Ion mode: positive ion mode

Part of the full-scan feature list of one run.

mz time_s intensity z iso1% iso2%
632.590 973 1.0e2 - - -
367.300 973 8.0e1 - - -
539.521 973 7.7e1 - - -
688.660 973 6.0e1 - - -
319.293 973 5.9e1 - - -
402.287 973 5.4e1 - - -
556.574 973 4.3e1 - - -
560.499 973 1.3e2 - - -
628.532 973 1.2e2 - - -
597.490 973 9.2e1 - - -
641.510 973 7.2e1 - - -
353.287 973 6.2e1 - - -
341.278 973 4.4e1 - - -
102.072 973 3.4e1 - - -
554.548 974 1.3e2 - - -
449.374 974 1.2e2 - - -
435.358 974 1.1e2 - - -
559.477 974 1.1e2 - - -
530.436 974 9.8e1 - - -
619.564 974 9.1e1 - - -
488.382 974 7.5e1 - - -
699.578 974 7.3e1 - - -
497.474 974 7.1e1 - - -
474.378 974 6.6e1 - - -
609.599 974 5.7e1 - - -
692.686 974 4.6e1 - - -
378.313 974 4.3e1 - - -
631.534 974 1.2e2 - - -
515.416 974 1.1e2 - - -
616.468 974 1.0e2 - - -
313.234 974 6.8e1 - - -
217.101 974 6.1e1 - - -
668.588 974 5.9e1 - - -
497.383 974 5.3e1 - - -
514.414 974 5.2e1 - - -
379.301 975 1.3e2 - - -
481.436 975 1.1e2 - - -
337.319 975 7.1e1 - - -
489.393 975 1.4e2 - - -
535.479 975 1.3e2 - - -
452.399 975 1.0e2 - - -
642.547 975 1.0e2 - - -
530.449 975 8.7e1 - - -
657.545 975 8.5e1 - - -
419.328 975 6.7e1 - - -
685.568 975 6.5e1 - - -
470.452 975 5.5e1 - - -
724.600 975 4.4e1 - - -
523.377 975 4.3e1 - - -
441.369 976 1.2e2 - - -
463.385 976 1.2e2 - - -
436.372 976 9.3e1 - - -
434.359 976 7.0e1 - - -
102.084 976 6.3e1 - - -
719.548 976 5.6e1 - - -
417.308 976 4.6e1 - - -
403.296 976 4.4e1 - - -
458.346 976 4.2e1 - - -
223.983 976 3.9e1 - - -
387.266 976 3.4e1 - - -
479.415 976 1.3e2 - - -
538.521 976 1.3e2 - - -
437.371 976 1.3e2 - - -
540.536 976 1.1e2 - - -
631.496 976 1.1e2 - - -
453.401 976 1.0e2 - - -
547.483 976 9.7e1 - - -
676.664 976 6.3e1 - - -
365.287 976 6.0e1 - - -
632.587 977 1.2e2 - - -
622.592 977 1.1e2 - - -
480.433 977 1.1e2 - - -
585.483 977 9.4e1 - - -
664.659 977 8.5e1 - - -
422.360 977 8.1e1 - - -
662.637 977 7.8e1 - - -
581.571 977 7.4e1 - - -
490.419 977 7.3e1 - - -
602.544 977 1.0e2 - - -
394.338 977 6.6e1 - - -
419.317 977 5.8e1 - - -
371.096 977 5.0e1 - - -
788.604 977 3.9e1 - - -
352.301 977 3.9e1 - - -
678.244 977 3.6e1 - - -
455.382 978 1.4e2 - - -
629.187 978 1.3e2 1 64 -
557.453 978 1.2e2 - - -
459.351 978 1.1e2 - - -
451.382 978 1.1e2 - - -
599.493 978 1.0e2 - - -
565.534 978 1.0e2 - - -
476.397 978 8.4e1 - - -
488.396 978 7.2e1 - - -
596.494 978 7.0e1 - - -
660.497 978 6.6e1 - - -
643.202 978 6.3e1 - - -
690.671 978 5.7e1 - - -
555.560 978 4.4e1 - - -
705.650 978 3.8e1 - - -
506.447 978 1.1e2 - - -
642.202 978 9.2e1 - - -
596.594 978 8.8e1 - - -
583.476 978 8.7e1 - - -
448.365 978 8.1e1 - - -
558.484 978 8.0e1 - - -
624.618 978 7.9e1 - - -
660.626 978 7.5e1 - - -
726.620 978 6.6e1 - - -
658.632 978 4.9e1 - - -
647.618 978 4.8e1 - - -
611.630 978 3.3e1 - - -
521.465 979 1.3e2 - - -
520.471 979 1.2e2 - - -
366.313 979 9.8e1 - - -
613.506 979 9.7e1 - - -
554.451 979 7.0e1 - - -
217.103 979 5.9e1 - - -
663.468 979 5.8e1 - - -
651.524 979 5.8e1 - - -
672.627 979 5.5e1 - - -
501.401 979 1.0e2 - - -
460.360 979 6.4e1 - - -
103.956 979 5.3e1 - - -
724.631 979 4.4e1 - - -
458.353 979 3.2e1 - - -
697.437 980 1.3e2 - - -
598.524 980 1.2e2 - - -
452.395 980 1.1e2 - - -
670.557 980 9.8e1 - - -
657.534 980 8.4e1 - - -
469.423 980 7.6e1 - - -
367.308 980 7.1e1 - - -
429.318 980 5.7e1 - - -
102.091 980 4.6e1 - - -
186.979 980 3.6e1 - - -
615.502 980 1.3e2 - - -
513.409 980 1.2e2 - - -
533.468 980 1.2e2 - - -
565.524 980 1.1e2 - - -
599.502 980 1.0e2 - - -
476.401 980 8.3e1 - - -
714.581 980 7.8e1 - - -
355.288 980 6.6e1 - - -
921.705 980 6.2e1 - - -
678.672 980 5.9e1 - - -
526.535 980 5.1e1 - - -
719.415 980 4.8e1 - - -
926.655 980 4.8e1 - - -
359.230 980 4.1e1 - - -
611.175 980 3.9e1 - - -
612.179 980 3.0e1 - - -
505.431 981 1.3e2 - - -
545.459 981 1.3e2 - - -
495.448 981 1.2e2 - - -
523.489 981 1.1e2 - - -
515.417 981 1.1e2 - - -
608.607 981 8.8e1 - - -
457.344 981 7.2e1 - - -
609.527 981 7.0e1 - - -
638.646 981 5.4e1 - - -
702.671 981 4.0e1 - - -
369.310 981 3.8e1 - - -
618.585 981 1.0e2 - - -
629.515 981 9.5e1 - - -
516.424 981 8.9e1 - - -
610.610 981 8.8e1 - - -
448.375 981 8.6e1 - - -
639.276 981 8.1e1 - - -
964.712 981 6.1e1 - - -
651.534 981 4.9e1 - - -
645.604 981 4.9e1 - - -
444.341 981 4.7e1 - - -
423.342 982 1.2e2 - - -
357.253 982 1.2e2 - - -
508.462 982 1.2e2 - - -
435.358 982 1.2e2 - - -
554.553 982 1.0e2 - - -
659.521 982 1.0e2 - - -
612.521 982 9.5e1 - - -
623.524 982 7.7e1 - - -
969.661 982 7.2e1 - - -
483.371 982 7.1e1 - - -
405.322 982 4.0e1 - - -
223.987 982 3.2e1 - - -
546.478 982 1.2e2 - - -
489.407 982 1.2e2 - - -
467.411 982 1.1e2 - - -
425.373 982 1.0e2 - - -
622.612 982 9.6e1 - - -
411.348 982 9.5e1 - - -
629.264 982 8.0e1 - - -
668.578 982 6.8e1 - - -
539.427 982 5.8e1 - - -
628.194 982 4.5e1 - - -
215.122 982 3.7e1 - - -
678.252 982 3.5e1 - - -
634.606 983 1.1e2 - - -
425.364 983 9.9e1 - - -
616.453 983 9.9e1 - - -
